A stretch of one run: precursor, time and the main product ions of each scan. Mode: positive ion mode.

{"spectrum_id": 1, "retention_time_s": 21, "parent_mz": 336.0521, "peaks": {"177.0343": 9999, "71.0343": 1695, "283.0372": 1234, "88.0587": 1228, "230.0342": 295}}

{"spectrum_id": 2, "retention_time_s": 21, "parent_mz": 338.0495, "peaks": {"177.0435": 9999, "179.0400": 9721, "71.0380": 2195, "88.0642": 1853, "285.0473": 1240, "232.0458": 932, "283.0495": 654, "230.0468": 596, "105.0906": 577, "196.0654": 545, "194.0692": 534, "90.0620": 392, "73.0348": 376, "179.9903": 284}}

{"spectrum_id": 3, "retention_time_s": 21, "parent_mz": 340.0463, "peaks": {"179.0404": 9999, "177.0434": 3132, "181.0379": 3073, "88.0643": 1597, "71.0395": 1142, "287.0420": 928, "73.0362": 787, "232.0446": 702, "285.0537": 627, "90.0617": 613, "105.0907": 343}}

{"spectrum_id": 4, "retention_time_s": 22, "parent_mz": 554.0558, "peaks": {"340.0429": 9999, "393.0498": 4631, "447.0484": 4321, "179.0394": 3125, "342.0545": 2700, "448.0231": 2472, "341.0457": 1617, "545.3515": 1363, "395.0614": 580, "339.0503": 538, "338.0661": 537}}

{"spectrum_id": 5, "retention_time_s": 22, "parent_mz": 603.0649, "peaks": {"427.2715": 9999, "299.0056": 6692, "496.8458": 5392, "191.0475": 5350, "388.7151": 4770, "603.0621": 2377, "422.8662": 1991, "316.7669": 1722, "494.8398": 1615, "198.0974": 681, "134.9998": 562}}

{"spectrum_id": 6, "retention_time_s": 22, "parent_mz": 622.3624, "peaks": {"622.3685": 9999, "605.3472": 2368, "388.7207": 455, "605.3785": 454, "103.0379": 422, "89.0574": 392, "133.0902": 240, "569.3530": 220, "235.1281": 212, "177.1068": 184, "176.0810": 184, "388.6957": 182, "112.8985": 147, "578.2323": 111}}

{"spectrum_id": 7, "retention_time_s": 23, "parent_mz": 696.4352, "peaks": {"696.4414": 9999, "660.1975": 2788, "679.4045": 2242, "531.9780": 1380, "679.4249": 1268, "532.0004": 863, "402.6759": 601, "306.7349": 524, "112.8961": 460, "114.8919": 401, "660.1653": 192, "268.8373": 123, "187.0004": 102}}

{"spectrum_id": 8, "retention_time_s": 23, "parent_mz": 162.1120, "peaks": {"120.9601": 9999, "103.0356": 4881, "85.0250": 4346, "58.0625": 2253, "102.0862": 2212, "60.0792": 1709, "120.9712": 1476, "57.0311": 676, "59.0700": 516}}

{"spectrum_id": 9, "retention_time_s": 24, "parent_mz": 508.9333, "peaks": {"270.8295": 9999, "508.9376": 9438, "112.8956": 8260, "262.9281": 8177, "114.8929": 5914, "292.8787": 4979, "426.7661": 4916, "426.9346": 4743, "410.7921": 4615, "268.8314": 4119, "294.8742": 2921, "268.9992": 2820, "254.8593": 2534, "276.9063": 2531}}

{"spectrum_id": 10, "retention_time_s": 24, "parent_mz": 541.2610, "peaks": {"541.2627": 9999, "294.8730": 1091, "278.8980": 981, "114.8928": 780, "442.9024": 589, "458.8750": 372, "276.9000": 263, "136.9398": 235, "300.9494": 203, "218.9420": 178, "376.8765": 173, "284.9741": 172, "360.9019": 168, "112.8961": 161}}

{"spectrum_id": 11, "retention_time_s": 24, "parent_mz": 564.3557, "peaks": {"136.9395": 9999, "300.9478": 9127, "564.3601": 8640, "301.9505": 8381, "465.9607": 8185, "218.9434": 6174, "317.9229": 4854, "316.9189": 3953, "219.9432": 3152, "202.9732": 3103, "234.9174": 2781, "284.9727": 2757, "383.9595": 2608, "481.9232": 2390}}

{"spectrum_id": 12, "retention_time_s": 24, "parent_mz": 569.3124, "peaks": {"569.3088": 9999, "389.0630": 902, "316.9168": 651, "292.8745": 626, "278.8933": 458, "218.9441": 428, "234.9031": 374, "114.8938": 348, "222.9890": 341, "482.9330": 335, "474.8475": 332, "306.9115": 320, "508.9616": 309, "300.9570": 264}}

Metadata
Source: Homo sapiens
Study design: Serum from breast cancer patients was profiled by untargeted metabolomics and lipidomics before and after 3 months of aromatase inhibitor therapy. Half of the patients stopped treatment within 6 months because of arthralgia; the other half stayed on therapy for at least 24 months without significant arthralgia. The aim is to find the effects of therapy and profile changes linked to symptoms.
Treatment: before aromatase inhibitor therapy
Clinical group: no significant arthralgia, stayed on therapy
Method: positive mode
Material: serum
Time: baseline
Data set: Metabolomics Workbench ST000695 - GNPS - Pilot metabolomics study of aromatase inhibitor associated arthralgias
